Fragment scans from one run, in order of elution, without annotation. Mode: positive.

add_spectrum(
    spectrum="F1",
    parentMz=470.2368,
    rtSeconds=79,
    MZ=[86.058, 86.098, 141.064, 143.118, 147.077, 155.079, 171.076, 187.104, 197.105, 214.133, 244.124, 252.134, 261.998, 285.151, 299.159, 310.159, 339.203, 383.211, 384.191, 427.244, 455.237, 456.248],
    int=[81, 69, 52, 49, 96, 91, 50, 60, 55, 48, 69, 59, 50, 58, 62, 43, 47, 48, 45, 100, 70, 43]
)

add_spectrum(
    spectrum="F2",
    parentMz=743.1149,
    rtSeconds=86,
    MZ=[98.030, 105.070, 122.097, 129.104, 183.078, 189.086, 242.120, 252.029, 281.071, 315.123, 400.133, 430.972, 436.677, 515.151, 539.173, 541.037, 553.420, 601.708, 602.917, 622.026, 623.040, 689.336],
    int=[7, 21, 30, 6, 7, 6, 7, 7, 9, 6, 7, 6, 6, 8, 7, 9, 6, 8, 6, 100, 25, 7]
)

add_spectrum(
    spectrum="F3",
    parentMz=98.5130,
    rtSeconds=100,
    MZ=[80.975, 90.948, 96.010, 96.994],
    int=[100, 13, 26, 21]
)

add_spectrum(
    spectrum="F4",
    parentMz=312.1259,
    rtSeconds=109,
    MZ=[120.082, 124.073, 130.065, 141.063, 150.091, 153.070, 169.095, 173.986, 178.085, 180.089, 201.979, 202.908, 213.123, 218.106, 221.111, 237.108, 239.098, 259.869, 269.108, 289.883, 299.229, 310.189],
    int=[28, 8, 24, 10, 9, 8, 15, 12, 8, 100, 8, 9, 9, 8, 10, 8, 8, 10, 10, 9, 8, 9]
)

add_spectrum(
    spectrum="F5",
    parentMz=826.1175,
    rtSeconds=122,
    MZ=[118.064, 130.067, 132.080, 159.090, 188.069, 205.099, 266.109, 340.972, 424.972, 450.368, 457.117, 459.157, 499.974, 521.198, 551.200, 588.510, 603.561, 622.034, 623.037, 661.151, 668.106, 770.349],
    int=[6, 6, 6, 8, 33, 27, 7, 6, 5, 7, 6, 6, 7, 7, 6, 6, 5, 100, 33, 6, 7, 6]
)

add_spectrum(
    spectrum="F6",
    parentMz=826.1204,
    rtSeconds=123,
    MZ=[146.059, 188.071, 189.074, 205.096, 206.099, 522.030, 539.996, 621.271, 622.028, 622.969, 623.029, 624.030],
    int=[4, 26, 4, 10, 3, 3, 4, 2, 100, 3, 17, 6]
)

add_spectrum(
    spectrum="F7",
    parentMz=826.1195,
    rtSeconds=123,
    MZ=[146.057, 159.094, 188.071, 189.070, 205.095, 206.102, 622.029, 623.033, 624.036],
    int=[3, 2, 41, 4, 15, 5, 100, 21, 5]
)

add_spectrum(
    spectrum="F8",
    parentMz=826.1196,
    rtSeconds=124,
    MZ=[146.059, 188.071, 189.071, 205.097, 206.100, 540.003, 622.027, 623.032],
    int=[3, 43, 4, 16, 3, 3, 100, 11]
)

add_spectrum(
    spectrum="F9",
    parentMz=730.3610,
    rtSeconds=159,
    MZ=[84.081, 129.102, 136.073, 155.081, 205.097, 211.144, 217.135, 226.121, 229.119, 243.128, 244.165, 245.165, 246.123, 251.108, 303.112, 316.152, 391.226, 422.156, 423.170, 661.388, 726.867, 730.363],
    int=[22, 17, 14, 16, 15, 18, 47, 26, 14, 14, 100, 20, 15, 15, 14, 14, 22, 71, 30, 16, 14, 45]
)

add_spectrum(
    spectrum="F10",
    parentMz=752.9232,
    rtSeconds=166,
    MZ=[136.073, 202.130, 215.138, 226.116, 244.134, 331.164, 340.150, 343.183, 344.179, 443.195, 453.251, 454.249, 455.255, 495.177, 524.284, 528.920, 537.281, 588.305, 635.357, 653.365, 733.310, 744.904],
    int=[17, 13, 99, 15, 12, 22, 20, 14, 100, 14, 19, 15, 12, 12, 13, 16, 15, 52, 23, 40, 13, 16]
)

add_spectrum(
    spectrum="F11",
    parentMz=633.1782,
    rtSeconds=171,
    MZ=[85.028, 86.095, 153.020, 169.131, 174.999, 177.055, 226.117, 284.122, 301.070, 303.085, 304.089, 325.071, 331.101, 332.103, 334.076, 337.059, 341.030, 377.059, 378.059, 483.110, 631.161, 633.179],
    int=[1, 4, 3, 1, 1, 2, 1, 2, 2, 10, 3, 3, 16, 2, 2, 2, 2, 2, 2, 5, 5, 100]
)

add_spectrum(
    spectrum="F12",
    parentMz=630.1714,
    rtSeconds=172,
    MZ=[85.030, 86.096, 129.053, 177.054, 183.151, 219.022, 219.147, 303.085, 304.090, 316.072, 325.069, 331.067, 331.099, 377.045, 399.267, 401.083, 403.091, 476.114, 483.112, 487.116, 521.100, 602.139],
    int=[9, 5, 5, 5, 5, 5, 6, 100, 9, 5, 11, 7, 42, 8, 4, 5, 5, 25, 16, 4, 5, 4]
)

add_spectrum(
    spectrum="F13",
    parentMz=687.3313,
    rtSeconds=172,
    MZ=[102.057, 120.079, 121.086, 167.079, 187.106, 212.102, 217.085, 229.153, 230.160, 309.141, 326.186, 347.047, 351.132, 440.246, 477.241, 488.213, 503.091, 534.225, 633.173, 655.152, 667.149, 685.163],
    int=[17, 17, 27, 22, 14, 39, 20, 100, 28, 16, 18, 18, 17, 51, 15, 14, 15, 21, 15, 26, 69, 16]
)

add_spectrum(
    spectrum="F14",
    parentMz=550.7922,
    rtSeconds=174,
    MZ=[116.069, 129.102, 133.056, 136.074, 155.080, 183.147, 199.149, 199.174, 201.129, 213.086, 217.133, 219.156, 230.115, 231.118, 235.145, 240.167, 245.119, 252.135, 321.083, 337.221, 365.214, 399.194],
    int=[27, 21, 14, 37, 28, 16, 12, 14, 14, 39, 13, 13, 100, 20, 22, 16, 15, 16, 11, 47, 22, 11]
)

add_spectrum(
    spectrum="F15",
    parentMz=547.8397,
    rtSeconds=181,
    MZ=[86.096, 118.088, 136.080, 183.145, 184.150, 211.145, 215.158, 231.173, 308.215, 313.694, 318.182, 327.696, 328.192, 362.219, 362.717, 363.221, 376.213, 376.717, 377.212, 494.007, 495.001, 507.300],
    int=[78, 28, 12, 16, 14, 28, 17, 61, 14, 13, 21, 19, 26, 18, 34, 13, 100, 33, 21, 13, 12, 13]
)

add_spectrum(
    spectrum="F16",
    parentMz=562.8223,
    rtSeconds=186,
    MZ=[84.046, 86.095, 118.087, 120.083, 126.055, 171.149, 199.107, 199.146, 217.131, 227.100, 228.108, 229.119, 245.128, 326.170, 342.180, 343.184, 344.180, 345.185, 427.272, 455.262, 472.288, 486.267],
    int=[27, 20, 29, 33, 21, 62, 48, 25, 22, 20, 18, 35, 29, 18, 65, 19, 100, 19, 20, 59, 27, 23]
)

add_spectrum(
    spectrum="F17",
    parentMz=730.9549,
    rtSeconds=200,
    MZ=[120.082, 169.136, 197.129, 201.123, 211.144, 231.173, 310.214, 367.248, 379.881, 545.826, 548.933, 559.825, 560.332, 601.872, 610.828, 615.857, 616.364, 616.876, 650.464, 655.881, 658.305, 730.952],
    int=[21, 55, 100, 17, 20, 34, 28, 19, 16, 22, 15, 27, 25, 29, 17, 26, 35, 23, 17, 17, 19, 57]
)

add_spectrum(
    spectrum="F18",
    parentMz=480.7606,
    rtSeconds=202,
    MZ=[84.045, 86.096, 91.055, 97.074, 120.091, 136.074, 136.919, 137.083, 169.137, 181.102, 195.056, 212.069, 240.093, 288.155, 292.124, 337.167, 338.141, 342.202, 344.882, 449.236, 457.743, 466.240],
    int=[14, 36, 34, 12, 12, 100, 12, 13, 25, 25, 15, 18, 19, 12, 30, 13, 21, 13, 12, 20, 14, 17]
)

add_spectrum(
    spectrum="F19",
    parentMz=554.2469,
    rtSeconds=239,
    MZ=[86.094, 201.018, 246.965, 265.157, 283.016, 310.009, 327.337, 351.684, 356.264, 364.135, 371.885, 406.972, 408.047, 412.019, 413.050, 430.025, 501.211, 536.188, 536.241, 537.233, 538.240, 554.243],
    int=[3, 2, 4, 3, 2, 3, 4, 3, 3, 3, 2, 2, 3, 2, 2, 3, 3, 3, 14, 4, 3, 100]
)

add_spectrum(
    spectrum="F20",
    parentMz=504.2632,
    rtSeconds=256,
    MZ=[155.075, 199.001, 202.073, 246.975, 279.087, 287.757, 295.196, 313.139, 321.100, 337.248, 351.081, 356.163, 401.026, 408.835, 413.268, 421.459, 443.276, 469.732, 486.248, 487.250, 500.541, 504.265],
    int=[5, 4, 4, 5, 5, 6, 5, 5, 5, 5, 5, 4, 5, 5, 6, 5, 9, 5, 18, 17, 5, 100]
)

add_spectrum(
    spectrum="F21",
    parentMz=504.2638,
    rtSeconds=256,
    MZ=[82.074, 99.988, 106.034, 149.938, 151.015, 179.038, 215.033, 236.995, 250.937, 271.038, 341.240, 342.908, 365.977, 367.888, 394.342, 409.024, 425.692, 442.263, 461.202, 486.246, 502.310, 504.261],
    int=[7, 12, 7, 6, 10, 6, 6, 6, 6, 7, 6, 8, 7, 6, 7, 9, 8, 6, 7, 11, 7, 100]
)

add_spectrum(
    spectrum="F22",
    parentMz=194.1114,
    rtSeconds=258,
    MZ=[77.038, 79.050, 83.930, 84.961, 107.048, 107.927, 108.051, 110.038, 119.049, 123.960, 128.985, 132.924, 133.053, 134.095, 135.043, 136.047, 136.922, 150.980, 155.975, 162.902, 172.945, 190.925],
    int=[7, 9, 8, 20, 36, 8, 14, 7, 6, 11, 7, 9, 7, 9, 100, 18, 6, 7, 8, 8, 13, 8]
)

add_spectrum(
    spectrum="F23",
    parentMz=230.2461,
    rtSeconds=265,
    MZ=[76.934, 93.009, 113.966, 116.145, 122.099, 128.951, 131.083, 131.931, 135.945, 141.961, 145.102, 154.077, 157.018, 171.031, 171.114, 201.938, 208.939, 211.048, 214.013, 214.118, 223.119, 230.246],
    int=[9, 9, 10, 20, 12, 12, 9, 8, 8, 10, 15, 13, 9, 9, 13, 10, 11, 9, 13, 9, 22, 100]
)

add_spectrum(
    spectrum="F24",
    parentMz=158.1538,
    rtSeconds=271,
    MZ=[76.928, 84.959, 97.953, 100.939, 102.090, 102.948, 103.094, 105.048, 115.982, 116.974, 117.000, 117.944, 118.964, 135.946, 136.928, 142.985, 158.152],
    int=[7, 11, 10, 8, 54, 9, 13, 9, 15, 8, 8, 14, 5, 10, 9, 11, 100]
)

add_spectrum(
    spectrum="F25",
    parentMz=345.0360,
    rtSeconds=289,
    MZ=[86.988, 90.903, 102.094, 108.041, 110.099, 189.028, 214.910, 218.054, 225.027, 226.861, 227.862, 241.043, 242.047, 248.912, 258.006, 260.004, 264.932, 279.904, 291.840, 299.032, 301.029, 314.233],
    int=[8, 8, 14, 10, 10, 8, 8, 8, 8, 8, 8, 45, 12, 10, 41, 20, 11, 8, 9, 100, 16, 9]
)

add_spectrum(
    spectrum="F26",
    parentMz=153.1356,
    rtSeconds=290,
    MZ=[79.056, 90.034, 91.055, 92.900, 99.001, 109.073, 113.970, 125.107, 126.065, 127.046, 136.928, 148.980, 153.140],
    int=[11, 11, 13, 15, 9, 8, 9, 8, 7, 5, 8, 10, 100]
)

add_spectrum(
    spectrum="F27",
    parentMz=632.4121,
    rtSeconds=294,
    MZ=[245.152, 337.251, 355.263, 356.267, 357.268, 373.276, 374.281, 401.249, 410.258, 431.277, 447.243, 448.243, 465.253, 466.256, 483.265],
    int=[5, 3, 100, 24, 4, 17, 5, 2, 2, 5, 14, 5, 26, 7, 8]
)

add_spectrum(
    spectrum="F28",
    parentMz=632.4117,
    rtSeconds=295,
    MZ=[213.168, 245.152, 319.247, 337.248, 355.262, 356.267, 373.275, 374.277, 410.253, 410.761, 429.228, 431.279, 437.266, 447.244, 448.246, 465.251, 466.255, 483.261],
    int=[3, 3, 3, 2, 100, 24, 21, 5, 3, 3, 2, 9, 4, 17, 6, 27, 6, 6]
)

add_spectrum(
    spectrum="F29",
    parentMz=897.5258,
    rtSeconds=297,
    MZ=[246.132, 355.266, 373.275, 431.272, 432.289, 446.205, 453.263, 465.252, 471.265, 489.234, 490.241, 491.232, 492.237, 633.863, 643.391, 680.411, 798.669, 855.529, 856.530, 857.529, 861.564, 897.531],
    int=[3, 6, 4, 15, 6, 3, 30, 4, 5, 100, 30, 46, 6, 4, 3, 3, 4, 3, 8, 4, 4, 4]
)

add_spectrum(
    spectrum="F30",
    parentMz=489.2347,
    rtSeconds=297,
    MZ=[80.949, 83.062, 161.130, 171.122, 228.183, 355.252, 377.180, 429.232, 431.277, 432.285, 433.236, 434.250, 435.254, 438.223, 447.240, 449.281, 453.259, 454.255, 465.250, 466.257, 477.266, 483.259],
    int=[32, 17, 20, 12, 14, 16, 16, 38, 100, 37, 36, 12, 13, 12, 65, 21, 61, 13, 96, 21, 16, 13]
)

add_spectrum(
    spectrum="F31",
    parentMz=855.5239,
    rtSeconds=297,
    MZ=[236.976, 355.263, 414.288, 431.277, 432.302, 438.773, 445.251, 447.243, 448.245, 450.447, 453.252, 465.253, 466.260, 467.267, 481.190, 483.268, 585.332, 627.382, 651.392, 789.181, 797.386, 855.529],
    int=[5, 7, 8, 12, 6, 7, 5, 35, 5, 5, 11, 68, 22, 11, 9, 13, 5, 5, 6, 6, 5, 100]
)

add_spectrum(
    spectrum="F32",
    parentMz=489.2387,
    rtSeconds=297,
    MZ=[91.055, 119.091, 213.167, 239.178, 257.077, 315.212, 320.248, 355.259, 357.272, 402.718, 411.221, 420.726, 429.232, 431.277, 432.285, 433.236, 435.245, 447.242, 451.223, 453.257, 454.257, 465.254],
    int=[17, 14, 18, 14, 14, 19, 13, 41, 15, 18, 36, 13, 100, 84, 32, 16, 15, 94, 18, 43, 26, 81]
)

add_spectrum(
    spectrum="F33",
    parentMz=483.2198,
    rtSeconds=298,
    MZ=[130.080, 157.106, 199.160, 241.158, 273.185, 287.122, 355.264, 356.266, 396.046, 411.220, 412.217, 429.232, 429.729, 433.247, 447.239, 448.243, 456.248, 463.217, 465.251, 466.235, 466.755, 481.266],
    int=[16, 26, 15, 17, 17, 15, 52, 21, 15, 42, 24, 28, 14, 25, 49, 17, 20, 16, 100, 16, 19, 18]
)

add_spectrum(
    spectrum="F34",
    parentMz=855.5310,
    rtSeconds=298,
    MZ=[299.189, 321.255, 355.266, 414.311, 431.275, 432.307, 447.244, 448.240, 449.249, 465.250, 466.255, 467.247, 483.268, 494.376, 504.214, 523.700, 681.355, 691.316, 771.251, 778.732, 819.252, 855.529],
    int=[4, 8, 26, 12, 5, 8, 30, 6, 6, 27, 23, 5, 16, 4, 6, 7, 7, 4, 5, 4, 5, 100]
)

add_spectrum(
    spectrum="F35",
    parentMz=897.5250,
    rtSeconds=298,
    MZ=[211.136, 355.262, 431.271, 432.277, 448.242, 453.255, 454.265, 466.262, 488.916, 489.234, 490.238, 491.230, 492.237, 552.737, 634.399, 646.669, 679.859, 721.608, 770.401, 840.583, 857.538, 862.538],
    int=[5, 9, 25, 7, 9, 16, 7, 8, 5, 100, 33, 48, 10, 7, 5, 6, 5, 8, 6, 5, 6, 5]
)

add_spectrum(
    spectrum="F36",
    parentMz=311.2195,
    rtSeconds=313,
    MZ=[109.098, 131.976, 134.925, 141.883, 142.064, 162.011, 174.894, 175.903, 184.075, 185.055, 195.013, 200.857, 209.121, 215.993, 218.871, 238.915, 241.117, 254.872, 271.992, 295.201, 309.127, 311.221],
    int=[8, 5, 6, 6, 5, 7, 8, 5, 8, 6, 5, 10, 10, 5, 6, 5, 5, 7, 6, 6, 5, 100]
)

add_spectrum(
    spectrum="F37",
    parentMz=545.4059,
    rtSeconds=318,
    MZ=[102.092, 135.118, 166.156, 192.941, 199.177, 232.990, 235.037, 247.136, 254.199, 264.961, 301.025, 302.860, 315.117, 329.920, 353.825, 403.139, 428.798, 438.717, 442.305, 449.898, 459.126, 545.410],
    int=[16, 13, 12, 13, 11, 11, 11, 13, 13, 12, 11, 13, 10, 12, 12, 11, 19, 10, 14, 13, 10, 100]
)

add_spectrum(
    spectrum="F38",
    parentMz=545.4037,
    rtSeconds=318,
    MZ=[80.949, 99.987, 143.093, 234.164, 238.911, 256.905, 272.937, 290.144, 344.897, 347.841, 355.918, 372.965, 396.848, 403.928, 418.079, 427.167, 430.926, 448.258, 452.474, 463.269, 517.922, 545.404],
    int=[9, 10, 10, 12, 11, 10, 11, 11, 9, 10, 12, 9, 9, 11, 9, 9, 11, 11, 9, 10, 12, 100]
)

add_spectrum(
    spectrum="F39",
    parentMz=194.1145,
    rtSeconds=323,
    MZ=[80.992, 84.958, 107.050, 108.051, 111.083, 124.111, 128.950, 131.919, 135.045, 136.048, 141.918, 168.078, 170.915, 172.951, 186.934, 187.057, 190.926],
    int=[7, 4, 65, 9, 5, 7, 6, 4, 100, 9, 8, 6, 7, 7, 7, 8, 6]
)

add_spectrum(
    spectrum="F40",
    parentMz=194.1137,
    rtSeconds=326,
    MZ=[83.928, 84.959, 100.937, 107.049, 107.932, 108.053, 113.941, 115.006, 131.971, 134.071, 135.043, 136.046, 140.946, 146.964, 154.957, 162.957, 165.021, 168.944, 170.942, 185.925, 187.924, 192.173],
    int=[9, 11, 10, 85, 19, 19, 18, 9, 8, 7, 100, 7, 7, 10, 8, 11, 7, 7, 8, 7, 7, 7]
)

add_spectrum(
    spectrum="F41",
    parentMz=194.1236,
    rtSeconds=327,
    MZ=[77.040, 96.937, 97.989, 107.049, 108.047, 109.102, 114.958, 115.005, 119.953, 131.081, 134.028, 135.044, 135.102, 137.971, 139.088, 141.937, 149.093, 149.929, 150.978, 151.952, 170.053, 185.931],
    int=[5, 7, 5, 43, 6, 6, 5, 5, 6, 5, 6, 100, 4, 4, 5, 3, 5, 5, 7, 6, 6, 6]
)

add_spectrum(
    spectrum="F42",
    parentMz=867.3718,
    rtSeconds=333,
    MZ=[81.051, 140.068, 235.999, 397.210, 437.182, 453.085, 453.170, 454.164, 454.238, 455.168, 466.164, 469.745, 509.120, 531.903, 583.317, 622.026, 639.633, 672.517, 709.055, 743.155, 764.857, 803.967],
    int=[9, 7, 7, 9, 8, 8, 100, 32, 7, 11, 9, 9, 9, 10, 7, 15, 7, 8, 8, 12, 7, 7]
)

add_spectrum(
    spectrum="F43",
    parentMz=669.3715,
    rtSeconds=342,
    MZ=[99.987, 142.950, 274.088, 292.839, 362.856, 364.946, 368.883, 371.756, 412.869, 438.776, 451.936, 467.829, 505.535, 552.024, 556.797, 568.660, 573.042, 577.203, 588.870, 597.060, 629.926, 669.378],
    int=[9, 6, 7, 7, 8, 5, 6, 6, 5, 9, 9, 7, 9, 7, 5, 6, 7, 6, 6, 7, 6, 100]
)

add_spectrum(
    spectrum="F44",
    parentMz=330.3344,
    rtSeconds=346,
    MZ=[136.932, 152.897, 158.926, 163.147, 164.987, 172.079, 187.935, 206.961, 219.869, 223.085, 225.042, 226.890, 238.906, 246.872, 272.014, 273.148, 296.059, 299.860, 299.896, 304.813, 311.844, 330.335],
    int=[10, 9, 10, 9, 8, 6, 6, 7, 7, 6, 8, 7, 6, 11, 11, 10, 10, 8, 10, 10, 7, 100]
)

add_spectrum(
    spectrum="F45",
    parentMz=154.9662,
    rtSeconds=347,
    MZ=[84.962, 89.964, 92.051, 94.903, 98.084, 102.020, 112.096, 113.961, 118.925, 125.106, 131.973, 133.970, 141.070, 153.137],
    int=[14, 9, 12, 9, 8, 8, 11, 19, 13, 25, 9, 9, 7, 100]
)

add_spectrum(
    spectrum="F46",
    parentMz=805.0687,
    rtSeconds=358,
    MZ=[357.278, 415.282, 416.285, 417.289, 433.293, 434.295, 608.419, 608.922, 609.423],
    int=[7, 100, 22, 2, 18, 4, 7, 5, 2]
)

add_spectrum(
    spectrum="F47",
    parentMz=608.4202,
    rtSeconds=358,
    MZ=[195.141, 215.178, 229.191, 247.167, 275.205, 339.269, 357.279, 358.280, 359.288, 394.266, 403.269, 403.771, 412.269, 413.235, 431.249, 432.249, 449.257, 450.262, 467.266, 468.274],
    int=[2, 3, 2, 2, 3, 3, 100, 26, 2, 4, 5, 3, 3, 3, 16, 4, 22, 5, 19, 4]
)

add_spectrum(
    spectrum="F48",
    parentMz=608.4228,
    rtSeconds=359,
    MZ=[121.099, 175.148, 195.141, 215.181, 247.168, 293.138, 339.270, 357.277, 358.282, 359.285, 403.266, 411.273, 412.271, 412.775, 431.251, 432.255, 433.253, 447.247, 449.255, 450.260, 467.271, 468.271],
    int=[4, 4, 4, 6, 4, 4, 8, 100, 28, 6, 5, 3, 7, 3, 14, 6, 4, 3, 17, 10, 14, 4]
)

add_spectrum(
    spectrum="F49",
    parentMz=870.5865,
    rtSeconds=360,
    MZ=[306.269, 337.275, 338.278, 411.199, 446.167, 452.220, 460.284, 461.286, 465.187, 473.225, 474.247, 475.159, 475.238, 476.249, 478.294, 479.293, 480.288, 481.816, 483.197, 583.649, 627.383, 839.518],
    int=[8, 100, 26, 8, 8, 9, 27, 9, 14, 20, 14, 9, 34, 11, 81, 24, 14, 8, 9, 9, 8, 11]
)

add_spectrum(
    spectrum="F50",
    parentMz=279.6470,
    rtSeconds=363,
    MZ=[84.046, 86.095, 95.086, 104.106, 112.990, 131.005, 147.044, 149.012, 162.948, 163.019, 180.957, 183.908, 184.073, 192.957, 195.908, 198.968, 210.974, 227.132, 228.979, 240.095, 244.026, 271.119],
    int=[10, 10, 12, 60, 15, 15, 13, 37, 11, 10, 16, 11, 100, 21, 10, 18, 10, 10, 31, 18, 13, 10]
)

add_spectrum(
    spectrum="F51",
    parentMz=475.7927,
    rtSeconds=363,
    MZ=[80.948, 82.945, 184.073, 192.036, 238.946, 240.102, 280.144, 296.065, 320.198, 337.205, 337.268, 397.202, 413.235, 415.287, 431.247, 433.256, 437.265, 443.054, 449.258, 467.267, 473.202, 474.198],
    int=[93, 35, 45, 30, 26, 26, 100, 22, 23, 55, 32, 25, 53, 38, 83, 43, 64, 23, 38, 40, 30, 22]
)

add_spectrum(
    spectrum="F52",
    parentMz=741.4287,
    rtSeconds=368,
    MZ=[90.978, 104.105, 115.956, 117.999, 194.859, 256.878, 261.843, 288.025, 296.143, 301.869, 327.097, 353.305, 380.876, 388.756, 401.308, 409.370, 597.318, 621.172, 669.378, 683.020, 737.494, 741.433],
    int=[8, 9, 7, 8, 8, 7, 7, 9, 7, 9, 8, 7, 10, 7, 11, 7, 7, 7, 20, 7, 12, 100]
)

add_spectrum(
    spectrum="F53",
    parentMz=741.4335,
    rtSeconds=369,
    MZ=[184.078, 280.038, 300.930, 374.841, 383.278, 398.445, 425.870, 460.787, 473.052, 483.996, 547.187, 571.666, 584.150, 589.104, 591.173, 604.060, 614.798, 652.705, 697.081, 737.494, 738.505, 741.428],
    int=[15, 9, 11, 11, 10, 10, 10, 10, 9, 11, 9, 11, 9, 8, 9, 10, 21, 9, 11, 9, 30, 100]
)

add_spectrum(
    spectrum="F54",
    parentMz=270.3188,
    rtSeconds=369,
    MZ=[85.101, 100.934, 120.087, 130.076, 159.965, 163.000, 171.013, 175.076, 179.075, 180.055, 181.005, 186.219, 188.944, 192.910, 193.911, 194.050, 203.892, 213.884, 226.954, 248.821, 250.931, 270.316],
    int=[9, 6, 11, 7, 8, 7, 8, 13, 13, 10, 7, 41, 6, 7, 6, 6, 7, 9, 8, 7, 7, 100]
)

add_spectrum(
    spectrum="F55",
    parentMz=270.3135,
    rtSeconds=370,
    MZ=[82.073, 84.956, 123.118, 142.968, 144.990, 156.999, 166.072, 174.959, 181.969, 184.202, 186.223, 186.803, 187.230, 195.124, 203.892, 224.899, 231.133, 249.076, 270.315],
    int=[5, 6, 4, 7, 4, 7, 5, 5, 7, 4, 45, 4, 5, 4, 5, 4, 5, 6, 100]
)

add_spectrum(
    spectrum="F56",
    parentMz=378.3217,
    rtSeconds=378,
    MZ=[83.062, 109.101, 115.964, 122.104, 125.000, 145.121, 174.908, 180.135, 184.074, 185.074, 196.960, 207.049, 213.232, 234.873, 236.908, 244.024, 245.193, 264.164, 269.026, 284.874, 297.258, 358.286],
    int=[43, 42, 71, 54, 68, 58, 75, 78, 77, 60, 48, 82, 100, 40, 72, 72, 63, 40, 62, 65, 55, 60]
)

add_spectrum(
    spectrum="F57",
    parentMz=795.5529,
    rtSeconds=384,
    MZ=[86.095, 217.053, 221.885, 223.914, 251.021, 315.182, 342.821, 364.113, 365.127, 385.033, 385.996, 413.338, 438.058, 452.189, 452.987, 461.196, 475.151, 542.975, 553.304, 614.580, 719.412, 738.528],
    int=[60, 62, 57, 51, 56, 71, 64, 81, 56, 67, 61, 81, 65, 64, 58, 58, 69, 51, 58, 100, 54, 81]
)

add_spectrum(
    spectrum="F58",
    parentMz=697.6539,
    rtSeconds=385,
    MZ=[117.958, 184.074, 185.071, 188.071, 213.224, 341.876, 360.324, 361.329, 362.337, 364.766, 365.202, 377.710, 415.293, 460.990, 473.738, 519.263, 522.213, 584.273, 614.228, 643.401, 643.458, 648.446],
    int=[5, 5, 6, 4, 6, 4, 100, 17, 4, 5, 4, 4, 10, 5, 4, 5, 4, 6, 4, 5, 5, 5]
)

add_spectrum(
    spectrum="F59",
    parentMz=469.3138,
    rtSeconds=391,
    MZ=[115.966, 122.949, 157.034, 171.110, 172.995, 211.944, 214.910, 217.043, 229.041, 233.083, 240.098, 250.179, 276.163, 280.258, 325.201, 337.924, 354.960, 397.255, 450.243, 467.265, 467.308, 469.315],
    int=[7, 5, 6, 5, 5, 5, 5, 4, 6, 5, 5, 5, 5, 5, 5, 7, 5, 13, 8, 12, 9, 100]
)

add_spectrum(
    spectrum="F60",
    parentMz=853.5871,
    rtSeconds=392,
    MZ=[138.054, 158.981, 184.071, 186.076, 284.823, 289.172, 289.988, 305.980, 310.824, 360.322, 369.210, 393.803, 401.046, 436.761, 453.472, 504.939, 521.227, 523.173, 556.634, 732.723, 783.074, 853.592],
    int=[5, 8, 9, 6, 5, 9, 5, 29, 6, 5, 6, 7, 6, 5, 6, 6, 6, 6, 6, 5, 6, 100]
)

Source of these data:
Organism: Flavonifractor plautii
MS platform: maXis
Material: bacterial culture
Strain: Clostridium orbiscindens 1_3_50AFAA
Medium: fecal culture medium with bile salts
Time: 72 h anaerobic incubation
Extract: methanol
Method: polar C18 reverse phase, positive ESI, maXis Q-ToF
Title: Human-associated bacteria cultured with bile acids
